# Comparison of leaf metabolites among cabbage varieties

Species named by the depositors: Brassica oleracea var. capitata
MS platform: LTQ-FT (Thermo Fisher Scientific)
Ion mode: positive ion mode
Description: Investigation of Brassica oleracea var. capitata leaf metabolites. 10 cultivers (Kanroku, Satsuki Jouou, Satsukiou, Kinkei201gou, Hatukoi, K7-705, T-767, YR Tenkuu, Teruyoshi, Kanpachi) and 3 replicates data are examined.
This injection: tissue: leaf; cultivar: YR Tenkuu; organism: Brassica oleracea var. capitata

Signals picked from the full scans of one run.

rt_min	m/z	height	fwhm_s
6.77	242.077	2.3e4	8
6.77	242.085	2.2e4	12
6.80	266.232	3.5e4	12
6.80	1140.654	3.4e4	25
6.80	810.373	2.4e4	17
6.80	540.946	1.8e4	8
6.80	610.273	1.5e4	39
6.80	811.400	9.2e3	14
6.83	811.918	1.9e4	10
6.83	610.260	1.5e4	17
6.88	424.028	3.5e4	8
6.88	249.206	2.7e4	18
6.88	223.522	2.5e4	8
6.93	1101.616	3.0e4	15
7.11	266.232	3.0e4	15
7.11	249.206	2.6e4	19
7.15	147.076	3.0e4	11
7.21	360.149	3.6e4	18
7.21	612.207	2.0e4	36
7.21	381.079	1.5e4	26
7.23	236.184	3.0e4	13
7.26	195.087	1.4e4	17
7.29	1123.676	1.8e4	24
7.29	540.945	1.6e4	10
7.29	469.353	1.2e4	17
7.33	1139.650	3.5e4	35
7.33	378.039	2.9e4	84
7.37	236.184	3.4e4	8
7.37	376.042	3.2e4	313
7.37	818.412	1.3e4	42
7.40	811.917	2.3e4	47
7.40	294.263	1.2e4	36
7.40	641.269	1.1e4	19
7.43	1119.645	9.7e3	35
7.46	610.295	8.0e3	18
7.49	381.035	1.8e4	37
7.49	610.273	1.6e4	48
7.49	382.029	1.5e4	36
7.49	810.436	1.4e4	30
7.49	269.813	1.2e4	23
